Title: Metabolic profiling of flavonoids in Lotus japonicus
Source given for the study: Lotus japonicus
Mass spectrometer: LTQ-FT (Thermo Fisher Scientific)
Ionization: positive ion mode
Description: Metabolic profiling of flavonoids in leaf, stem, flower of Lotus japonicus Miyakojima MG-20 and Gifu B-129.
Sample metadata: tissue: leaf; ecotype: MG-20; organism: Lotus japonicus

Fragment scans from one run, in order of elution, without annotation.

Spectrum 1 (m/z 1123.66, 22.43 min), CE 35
vs [over 60%]: 1065.60
s [25 to 60%]: 1066.58
m [5 to 25%]: 994.56, 995.58, 1067.73, 1105.61, 1106.65, 1107.64

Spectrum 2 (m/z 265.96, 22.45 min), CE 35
vs [over 60%]: 249.04

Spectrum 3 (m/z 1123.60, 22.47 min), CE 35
vs [over 60%]: 1065.62
s [25 to 60%]: 1066.64
m [5 to 25%]: 994.51, 1067.64, 1105.61, 1106.65
w [up to 5%]: 995.56, 1107.71

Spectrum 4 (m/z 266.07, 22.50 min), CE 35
vs [over 60%]: 249.00

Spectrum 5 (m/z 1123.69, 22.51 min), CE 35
vs [over 60%]: 1065.58, 1066.62
s [25 to 60%]: 1105.67
m [5 to 25%]: 994.56, 1067.65, 1106.61, 1107.71

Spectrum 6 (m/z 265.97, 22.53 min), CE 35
vs [over 60%]: 249.01

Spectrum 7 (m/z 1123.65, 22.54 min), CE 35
vs [over 60%]: 1065.62, 1066.60
m [5 to 25%]: 994.59, 1067.72, 1105.66, 1106.69, 1107.67
w [up to 5%]: 995.69, 1095.81

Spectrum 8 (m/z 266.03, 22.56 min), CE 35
vs [over 60%]: 249.04

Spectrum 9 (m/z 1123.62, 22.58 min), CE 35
vs [over 60%]: 1065.59
s [25 to 60%]: 1066.61
m [5 to 25%]: 994.47, 1067.63, 1105.61, 1106.65
w [up to 5%]: 995.64, 1095.64

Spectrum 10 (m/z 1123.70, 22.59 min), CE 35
vs [over 60%]: 1065.63
s [25 to 60%]: 1066.63
m [5 to 25%]: 994.55, 1067.64, 1105.64, 1106.67
w [up to 5%]: 1107.75

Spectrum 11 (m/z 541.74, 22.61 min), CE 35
vs [over 60%]: 411.52
m [5 to 25%]: 280.97, 410.54, 412.27

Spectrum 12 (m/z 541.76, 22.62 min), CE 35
vs [over 60%]: 411.65
m [5 to 25%]: 410.74
w [up to 5%]: 281.12

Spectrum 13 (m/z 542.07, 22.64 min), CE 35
vs [over 60%]: 411.67
w [up to 5%]: 281.19

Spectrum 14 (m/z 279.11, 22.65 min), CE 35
vs [over 60%]: 180.00, 262.04
s [25 to 60%]: 162.89
m [5 to 25%]: 145.04, 234.83, 263.21
w [up to 5%]: 181.10

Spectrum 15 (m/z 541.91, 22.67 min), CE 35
vs [over 60%]: 411.67
m [5 to 25%]: 281.20

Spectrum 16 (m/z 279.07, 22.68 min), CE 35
vs [over 60%]: 180.14, 262.06
s [25 to 60%]: 162.86
m [5 to 25%]: 145.02, 234.95, 263.20
w [up to 5%]: 181.18

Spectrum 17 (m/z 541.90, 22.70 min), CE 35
vs [over 60%]: 411.66
m [5 to 25%]: 281.21

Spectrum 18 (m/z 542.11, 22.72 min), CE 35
vs [over 60%]: 411.69
w [up to 5%]: 281.13, 410.77

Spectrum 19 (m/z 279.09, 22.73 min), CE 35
vs [over 60%]: 180.02, 262.12
s [25 to 60%]: 162.92
m [5 to 25%]: 145.14, 234.86, 263.19
w [up to 5%]: 181.06

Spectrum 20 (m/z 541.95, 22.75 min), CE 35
vs [over 60%]: 411.62
w [up to 5%]: 281.14

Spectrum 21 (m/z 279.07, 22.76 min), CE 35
vs [over 60%]: 180.06, 262.05
s [25 to 60%]: 163.03
m [5 to 25%]: 145.04, 234.97, 263.18
w [up to 5%]: 181.11

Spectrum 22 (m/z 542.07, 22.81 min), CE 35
vs [over 60%]: 411.67
w [up to 5%]: 281.05

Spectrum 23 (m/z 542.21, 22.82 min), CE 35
vs [over 60%]: 411.69
w [up to 5%]: 281.26

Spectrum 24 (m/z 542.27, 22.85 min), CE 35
vs [over 60%]: 411.66
m [5 to 25%]: 281.15

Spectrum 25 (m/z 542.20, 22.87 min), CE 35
vs [over 60%]: 411.70

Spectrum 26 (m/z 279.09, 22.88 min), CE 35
vs [over 60%]: 180.05, 262.11
s [25 to 60%]: 162.89
m [5 to 25%]: 144.93, 234.77, 263.10

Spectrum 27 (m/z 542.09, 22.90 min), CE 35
vs [over 60%]: 411.68
m [5 to 25%]: 410.64
w [up to 5%]: 281.26

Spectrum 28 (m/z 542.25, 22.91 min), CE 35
vs [over 60%]: 411.65

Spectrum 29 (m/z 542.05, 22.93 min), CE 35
vs [over 60%]: 411.64
w [up to 5%]: 281.23, 410.49

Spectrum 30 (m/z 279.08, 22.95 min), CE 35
vs [over 60%]: 180.06, 262.09
s [25 to 60%]: 162.90
m [5 to 25%]: 145.00, 181.14, 234.94, 263.27
